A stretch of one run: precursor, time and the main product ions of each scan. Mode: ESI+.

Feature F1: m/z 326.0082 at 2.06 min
132.068 | 19
138.066 | 8
146.048 | 9
201.077 | 16
202.085 | 59
216.065 | 12
224.966 | 10
226.964 | 10
228.065 | 8
236.966 | 8
238.963 | 9
245.091 | 31
264.961 | 9
266.959 | 10
294.983 | 9
296.981 | 11
324.009 | 94
326.007 | 100

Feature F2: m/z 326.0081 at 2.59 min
132.068 | 20
138.066 | 8
201.077 | 15
202.085 | 53
216.064 | 11
224.965 | 14
226.964 | 15
228.064 | 8
238.964 | 8
242.976 | 10
244.974 | 11
245.091 | 28
252.961 | 8
254.959 | 8
294.983 | 18
296.980 | 19
324.009 | 87
326.007 | 100

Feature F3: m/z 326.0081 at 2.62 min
132.068 | 18
138.066 | 8
201.077 | 16
202.085 | 55
216.064 | 11
224.966 | 15
226.964 | 13
228.064 | 7
236.966 | 8
238.965 | 8
242.977 | 10
244.975 | 10
245.091 | 31
254.959 | 9
294.983 | 18
296.981 | 16
324.009 | 86
326.007 | 100

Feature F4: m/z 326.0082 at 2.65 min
132.068 | 17
138.066 | 9
146.048 | 8
201.077 | 14
202.085 | 57
216.064 | 11
224.966 | 13
226.964 | 13
238.964 | 9
242.976 | 11
244.974 | 9
245.091 | 31
264.961 | 8
266.959 | 9
294.982 | 16
296.980 | 16
324.009 | 91
326.007 | 100

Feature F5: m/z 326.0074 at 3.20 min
132.068 | 21
138.066 | 10
201.076 | 20
202.085 | 71
216.064 | 14
224.965 | 18
226.963 | 22
238.963 | 9
242.976 | 14
244.974 | 14
245.090 | 26
252.960 | 12
254.959 | 12
264.961 | 10
294.982 | 22
296.980 | 23
324.009 | 92
326.007 | 100

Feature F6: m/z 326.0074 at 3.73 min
132.068 | 24
138.066 | 10
146.047 | 9
200.069 | 8
201.077 | 21
202.085 | 76
203.088 | 10
216.064 | 13
224.966 | 8
226.964 | 9
228.064 | 9
236.966 | 12
238.964 | 12
245.090 | 33
264.961 | 9
266.958 | 13
324.009 | 91
326.007 | 100

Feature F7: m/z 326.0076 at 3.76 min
132.068 | 25
138.066 | 10
146.047 | 8
174.042 | 7
201.077 | 21
202.084 | 72
203.088 | 8
216.064 | 12
224.965 | 8
226.963 | 9
228.064 | 8
236.965 | 10
238.964 | 11
245.090 | 30
264.960 | 9
266.958 | 10
324.008 | 92
326.006 | 100

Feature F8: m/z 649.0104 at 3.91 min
138.066 | 5
202.085 | 17
245.091 | 25
294.982 | 5
306.983 | 6
308.982 | 6
324.009 | 100
325.012 | 14
326.007 | 95
327.010 | 12

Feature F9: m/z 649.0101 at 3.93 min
138.066 | 3
202.084 | 20
228.064 | 3
245.091 | 23
246.094 | 3
264.960 | 3
266.959 | 3
281.004 | 3
283.001 | 2
294.982 | 6
296.980 | 5
306.983 | 5
308.981 | 6
324.009 | 93
325.012 | 11
326.007 | 100
327.010 | 12
328.021 | 2

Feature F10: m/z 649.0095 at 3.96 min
138.067 | 2
202.085 | 15
228.065 | 2
244.083 | 2
245.091 | 26
246.093 | 3
266.958 | 3
281.002 | 3
283.000 | 2
294.983 | 5
296.980 | 4
306.982 | 5
308.980 | 6
324.009 | 100
325.011 | 13
326.007 | 95
327.010 | 11
328.022 | 2

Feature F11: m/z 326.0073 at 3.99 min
132.068 | 22
146.047 | 7
174.042 | 7
201.076 | 19
202.084 | 64
203.087 | 8
216.063 | 11
224.965 | 9
226.963 | 9
228.063 | 8
236.965 | 10
238.963 | 10
245.090 | 31
264.960 | 10
266.958 | 11
308.980 | 7
324.008 | 95
326.006 | 100

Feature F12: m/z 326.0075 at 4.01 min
132.068 | 22
146.047 | 8
174.042 | 7
201.077 | 19
202.084 | 64
203.088 | 8
216.064 | 12
224.965 | 9
226.963 | 10
228.064 | 9
236.966 | 10
238.963 | 11
245.090 | 30
264.960 | 10
266.959 | 11
308.981 | 7
324.009 | 93
326.007 | 100

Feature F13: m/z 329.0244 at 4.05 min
132.068 | 7
133.071 | 7
138.066 | 16
155.093 | 4
202.082 | 15
203.088 | 25
217.067 | 5
226.964 | 4
227.966 | 5
238.964 | 5
239.967 | 6
245.090 | 5
246.093 | 15
267.961 | 8
297.984 | 5
309.983 | 6
326.007 | 14
327.010 | 100

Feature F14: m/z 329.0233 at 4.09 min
132.067 | 6
133.071 | 8
138.066 | 17
155.092 | 5
201.074 | 4
202.082 | 15
203.087 | 30
217.068 | 4
226.964 | 4
229.067 | 5
238.963 | 4
239.967 | 6
245.090 | 5
246.093 | 15
267.962 | 8
309.983 | 6
326.007 | 14
327.009 | 100

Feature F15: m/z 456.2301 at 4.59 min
70.066 | 14
110.071 | 8
136.075 | 7
207.123 | 6
233.128 | 7
235.118 | 5
254.162 | 7
442.233 | 5
456.230 | 100

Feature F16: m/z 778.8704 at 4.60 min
308.014 | 1
328.891 | 3
330.889 | 8
331.893 | 1
332.887 | 3
387.940 | 41
388.943 | 7
389.938 | 100
390.941 | 12
391.936 | 38
392.938 | 5
717.441 | 8
718.443 | 3

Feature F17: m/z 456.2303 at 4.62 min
70.066 | 12
110.071 | 6
136.075 | 10
185.103 | 5
207.124 | 5
233.128 | 8
235.120 | 6
254.161 | 7
442.232 | 5
456.229 | 100

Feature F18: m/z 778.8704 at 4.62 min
308.014 | 1
310.014 | 1
328.892 | 4
330.889 | 8
332.886 | 3
387.940 | 39
388.943 | 6
389.938 | 100
390.940 | 13
391.936 | 39
392.938 | 4
717.440 | 9
718.445 | 2

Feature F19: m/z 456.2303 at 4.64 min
70.066 | 15
110.071 | 8
136.075 | 12
207.124 | 7
233.128 | 7
254.161 | 7
442.232 | 6
456.230 | 100

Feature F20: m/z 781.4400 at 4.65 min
308.014 | 2
310.013 | 2
328.893 | 2
330.890 | 8
332.888 | 6
365.219 | 1
387.940 | 18
388.943 | 5
389.938 | 100
390.941 | 16
391.936 | 65
392.939 | 9
647.363 | 1
717.442 | 13
718.443 | 5
719.447 | 1
781.438 | 30

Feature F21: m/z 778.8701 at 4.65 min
308.013 | 1
310.012 | 2
328.891 | 3
330.890 | 9
332.887 | 3
387.940 | 41
388.944 | 6
389.938 | 100
390.941 | 13
391.936 | 40
392.939 | 5
717.441 | 9
718.443 | 3

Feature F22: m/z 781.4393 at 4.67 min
308.014 | 1
310.013 | 3
328.892 | 1
330.889 | 9
331.894 | 2
332.888 | 5
365.219 | 2
387.941 | 18
388.943 | 5
389.938 | 100
390.941 | 17
391.937 | 67
392.939 | 8
700.414 | 1
717.441 | 15
718.445 | 6
719.445 | 1
781.440 | 34

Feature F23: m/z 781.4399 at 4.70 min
308.014 | 2
310.012 | 3
328.892 | 2
330.889 | 8
332.887 | 6
365.217 | 2
387.940 | 17
388.943 | 5
389.938 | 100
390.941 | 16
391.936 | 63
392.939 | 8
647.362 | 1
700.415 | 1
717.441 | 19
718.444 | 7
719.446 | 1
781.439 | 40

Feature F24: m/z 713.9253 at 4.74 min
155.128 | 5
308.014 | 14
310.013 | 11
326.060 | 8
328.060 | 6
328.891 | 6
330.889 | 10
387.940 | 55
388.942 | 8
389.938 | 100
390.940 | 12
391.936 | 33
392.937 | 6

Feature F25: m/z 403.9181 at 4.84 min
131.060 | 7
201.076 | 52
202.079 | 6
223.957 | 8
225.955 | 6
227.056 | 27
244.082 | 10
278.987 | 8
279.995 | 28
280.987 | 8
281.993 | 29
293.974 | 10
295.973 | 10
323.001 | 26
324.006 | 7
324.998 | 26
401.919 | 43
403.917 | 100

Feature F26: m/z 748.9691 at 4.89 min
168.076 | 3
187.107 | 27
188.109 | 3
229.094 | 4
308.014 | 10
310.012 | 15
344.023 | 3
346.022 | 3
358.038 | 82
359.042 | 14
360.037 | 100
361.040 | 14
387.939 | 8
389.938 | 22
390.939 | 4
391.935 | 12
403.916 | 3

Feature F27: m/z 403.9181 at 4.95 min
131.060 | 8
201.077 | 58
223.957 | 8
225.956 | 7
227.056 | 32
244.083 | 12
251.953 | 7
253.951 | 7
278.987 | 8
279.995 | 33
280.988 | 8
281.993 | 33
293.975 | 10
295.973 | 12
323.001 | 29
324.999 | 27
401.919 | 44
403.917 | 100

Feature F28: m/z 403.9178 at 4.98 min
131.060 | 9
201.077 | 56
202.079 | 7
223.958 | 8
225.956 | 7
227.056 | 30
244.083 | 11
251.953 | 6
278.987 | 7
279.995 | 31
280.987 | 8
281.993 | 31
293.975 | 10
295.973 | 11
323.001 | 27
324.999 | 25
401.920 | 42
403.918 | 100

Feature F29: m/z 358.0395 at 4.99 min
82.065 | 4
83.049 | 2
100.076 | 2
128.071 | 7
136.050 | 7
138.066 | 2
141.102 | 24
142.105 | 2
153.077 | 5
168.076 | 8
171.939 | 4
173.937 | 3
187.107 | 100
188.111 | 6
189.087 | 4
324.009 | 2
326.009 | 3
358.040 | 59

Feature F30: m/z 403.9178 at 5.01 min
131.060 | 8
201.077 | 58
223.958 | 8
225.956 | 8
227.056 | 30
244.083 | 11
251.953 | 7
278.987 | 10
279.995 | 32
280.987 | 10
281.993 | 32
293.975 | 10
295.973 | 11
323.001 | 27
324.999 | 25
401.919 | 42
401.951 | 7
403.917 | 100

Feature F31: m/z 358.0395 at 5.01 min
82.066 | 3
83.049 | 2
100.076 | 2
128.070 | 7
136.050 | 5
138.066 | 2
141.102 | 23
143.082 | 2
153.077 | 4
168.076 | 6
171.939 | 3
173.937 | 3
187.107 | 100
188.111 | 7
189.087 | 6
324.009 | 2
326.008 | 2
358.039 | 65

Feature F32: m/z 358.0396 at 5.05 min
82.065 | 3
83.050 | 1
100.076 | 3
128.071 | 7
136.050 | 3
138.066 | 1
141.102 | 23
142.105 | 1
153.076 | 2
168.076 | 2
171.938 | 2
173.937 | 2
187.107 | 100
188.111 | 7
189.086 | 4
324.008 | 1
326.010 | 1
358.039 | 61

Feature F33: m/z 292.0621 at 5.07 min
120.045 | 9
135.066 | 10
138.064 | 7
143.944 | 7
145.942 | 12
159.055 | 8
171.939 | 100
173.936 | 92
182.068 | 8
187.050 | 9
188.965 | 11
190.963 | 9
192.083 | 20
198.081 | 31
207.087 | 7
217.071 | 7
246.098 | 21
292.062 | 10

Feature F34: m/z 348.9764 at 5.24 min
134.070 | 7
143.944 | 7
161.082 | 24
171.939 | 100
173.937 | 95
175.097 | 7
200.966 | 7
202.964 | 7
203.104 | 13
208.034 | 14
209.034 | 9
214.035 | 8
215.033 | 7
215.104 | 15
247.998 | 8
248.997 | 14
249.995 | 8
254.997 | 9

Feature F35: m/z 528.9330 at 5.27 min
134.058 | 7
135.066 | 12
201.032 | 7
207.054 | 6
219.054 | 4
243.054 | 100
244.056 | 10
245.051 | 3
260.081 | 17
261.065 | 4
278.091 | 6
286.059 | 3
508.923 | 10
510.921 | 24
511.923 | 3
512.918 | 10
526.933 | 13
528.932 | 25

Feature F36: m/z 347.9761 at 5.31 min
110.071 | 5
143.944 | 7
161.081 | 13
171.939 | 100
173.090 | 6
173.937 | 70
188.965 | 6
203.103 | 6
208.034 | 8
209.033 | 6
214.033 | 5
215.103 | 9
247.996 | 6
248.996 | 10
249.995 | 6
253.998 | 6
254.996 | 10
346.021 | 7

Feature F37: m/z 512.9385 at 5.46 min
123.091 | 16
135.066 | 10
136.074 | 6
164.104 | 9
165.113 | 100
166.116 | 7
203.048 | 8
231.087 | 9
233.069 | 49
245.070 | 89
246.072 | 9
260.113 | 6
262.096 | 29
510.941 | 30
512.938 | 73

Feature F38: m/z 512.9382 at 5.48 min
123.092 | 14
135.066 | 11
136.074 | 7
148.086 | 5
149.082 | 6
164.105 | 11
165.113 | 100
166.116 | 7
203.048 | 9
231.087 | 7
233.069 | 62
234.072 | 4
245.070 | 100
246.072 | 9
260.113 | 6
262.096 | 36
510.940 | 35
512.937 | 84

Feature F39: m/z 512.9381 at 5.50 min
123.091 | 17
135.066 | 12
136.073 | 6
137.081 | 5
149.082 | 5
164.105 | 11
165.113 | 100
166.116 | 9
203.048 | 11
231.087 | 13
233.070 | 53
245.069 | 95
246.072 | 7
260.114 | 11
262.096 | 33
288.077 | 4
510.939 | 35
512.936 | 74

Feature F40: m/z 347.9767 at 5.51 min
120.056 | 8
143.944 | 8
161.081 | 18
171.939 | 100
173.936 | 90
188.965 | 10
190.963 | 10
200.965 | 8
203.103 | 8
208.034 | 10
209.034 | 10
215.035 | 8
215.103 | 14
247.997 | 10
248.996 | 18
253.997 | 12
254.996 | 22
255.995 | 8

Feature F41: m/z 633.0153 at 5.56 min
120.055 | 20
122.070 | 12
137.081 | 43
162.077 | 20
176.081 | 8
217.071 | 11
245.090 | 8
246.097 | 44
320.124 | 20
324.007 | 17
326.005 | 17
337.151 | 18
353.145 | 12
365.145 | 38
443.055 | 16
445.053 | 13
631.013 | 49
633.011 | 100

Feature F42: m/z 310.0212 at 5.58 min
96.055 | 9
115.063 | 12
121.063 | 18
134.070 | 11
146.070 | 12
171.938 | 100
173.936 | 96
175.096 | 11
187.096 | 10
188.964 | 15
190.962 | 14
199.096 | 14
215.041 | 16
216.040 | 17
217.118 | 21
229.118 | 39
241.118 | 44
258.144 | 15

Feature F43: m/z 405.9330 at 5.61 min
68.049 | 5
96.044 | 5
110.071 | 3
126.066 | 6
136.050 | 12
138.065 | 100
139.068 | 7
153.076 | 11
155.092 | 53
155.128 | 8
157.107 | 3
171.938 | 3
173.936 | 3
181.071 | 8
251.846 | 5
253.844 | 3
403.932 | 10
405.932 | 26

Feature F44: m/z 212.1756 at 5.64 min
96.081 | 3
109.100 | 3
152.142 | 34
153.145 | 4
170.153 | 51
171.156 | 5
212.174 | 100

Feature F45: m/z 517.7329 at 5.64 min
70.065 | 26
110.070 | 8
119.049 | 7
136.075 | 100
137.078 | 9
217.132 | 10
237.122 | 8
387.200 | 12
436.200 | 7
437.723 | 12
438.225 | 7
503.733 | 7
505.257 | 15
505.758 | 11
508.725 | 13
510.248 | 23
510.749 | 13
517.732 | 20

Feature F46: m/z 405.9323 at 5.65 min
68.050 | 8
96.044 | 7
110.071 | 4
126.065 | 7
136.050 | 27
138.065 | 100
138.102 | 5
139.068 | 6
153.076 | 19
155.092 | 50
155.128 | 17
171.938 | 4
179.055 | 4
181.071 | 7
251.846 | 8
253.844 | 5
403.928 | 10
405.931 | 24

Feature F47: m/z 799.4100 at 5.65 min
112.087 | 4
122.071 | 6
169.132 | 3
197.127 | 4
213.085 | 4
268.164 | 5
303.143 | 3
515.223 | 11
516.229 | 3
771.412 | 3
799.407 | 100

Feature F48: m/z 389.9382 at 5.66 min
68.049 | 1
80.049 | 14
96.055 | 3
110.070 | 18
122.070 | 100
122.154 | 1
123.073 | 7
139.096 | 10
165.075 | 1
249.848 | 2
251.846 | 4
253.844 | 2
387.937 | 3
389.935 | 9

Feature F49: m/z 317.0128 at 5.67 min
120.054 | 12
122.070 | 37
136.049 | 17
137.081 | 12
143.942 | 11
145.941 | 10
150.076 | 10
153.075 | 16
171.937 | 100
173.935 | 92
177.075 | 9
183.075 | 17
188.963 | 9
190.962 | 9
222.030 | 10
223.030 | 11
249.847 | 10
251.845 | 20

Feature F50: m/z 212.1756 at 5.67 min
67.054 | 2
70.065 | 3
96.080 | 3
109.100 | 4
126.126 | 4
152.142 | 32
153.145 | 3
170.152 | 57
171.156 | 4
212.173 | 100

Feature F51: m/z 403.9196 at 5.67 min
68.049 | 17
94.028 | 8
136.049 | 100
137.051 | 6
138.065 | 68
138.102 | 7
153.076 | 85
153.112 | 11
155.091 | 35
155.128 | 27
173.935 | 6
179.055 | 17
181.070 | 6
249.846 | 8
251.845 | 16
374.888 | 7
401.917 | 8
403.917 | 19

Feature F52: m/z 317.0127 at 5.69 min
110.070 | 9
120.054 | 11
122.070 | 32
136.049 | 17
137.081 | 11
143.943 | 9
145.940 | 9
150.076 | 14
153.076 | 13
162.076 | 7
171.937 | 100
173.935 | 83
177.075 | 20
183.075 | 17
223.030 | 8
249.848 | 14
251.845 | 31
253.843 | 15

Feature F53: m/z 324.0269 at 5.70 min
105.044 | 11
130.067 | 8
133.038 | 10
136.049 | 9
143.943 | 10
149.081 | 16
171.937 | 100
173.935 | 79
188.964 | 7
215.102 | 9
224.046 | 8
224.964 | 8
225.045 | 7
227.102 | 14
243.109 | 18
247.128 | 9
322.027 | 57
324.024 | 64

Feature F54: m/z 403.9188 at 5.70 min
68.049 | 16
94.028 | 9
110.070 | 12
122.070 | 5
136.049 | 100
137.052 | 7
138.065 | 35
138.101 | 18
153.075 | 100
153.112 | 27
155.091 | 15
155.127 | 78
171.937 | 7
179.054 | 18
249.847 | 7
251.845 | 12
401.915 | 9
403.916 | 21

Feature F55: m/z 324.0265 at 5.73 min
105.044 | 6
130.067 | 8
136.049 | 9
143.943 | 10
145.941 | 6
149.081 | 10
171.937 | 100
172.941 | 6
173.935 | 72
215.102 | 9
224.046 | 6
227.102 | 10
241.117 | 7
243.108 | 10
247.127 | 7
259.127 | 7
322.027 | 32
324.025 | 34

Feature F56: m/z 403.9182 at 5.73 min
68.049 | 13
94.028 | 7
110.070 | 11
122.070 | 8
136.049 | 100
137.052 | 7
138.064 | 17
138.101 | 18
153.075 | 87
153.112 | 27
155.091 | 8
155.127 | 74
173.935 | 7
179.054 | 19
249.847 | 7
251.845 | 14
401.915 | 7
403.914 | 17

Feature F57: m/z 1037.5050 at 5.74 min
657.293 | 2
1034.448 | 3
1035.450 | 2
1037.495 | 100

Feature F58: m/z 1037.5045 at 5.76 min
360.152 | 2
586.256 | 1
1037.495 | 100

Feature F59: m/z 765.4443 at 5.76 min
110.070 | 4
112.086 | 3
122.070 | 26
139.096 | 3
266.147 | 7
268.163 | 5
337.220 | 4
365.216 | 8
387.937 | 6
389.935 | 13
391.932 | 8
399.204 | 3
496.256 | 4
609.339 | 3
626.363 | 3
737.445 | 3
748.410 | 3
765.437 | 100

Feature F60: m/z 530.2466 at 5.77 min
70.065 | 5
136.075 | 19
246.096 | 8
519.252 | 15
519.754 | 8
530.242 | 100

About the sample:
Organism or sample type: Axinella (sponge)
Extract: dichloromethane-methanol (1:1)
Setting: Solomon Islands
Method: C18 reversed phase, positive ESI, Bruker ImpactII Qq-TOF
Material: frozen sponge tissue
Title: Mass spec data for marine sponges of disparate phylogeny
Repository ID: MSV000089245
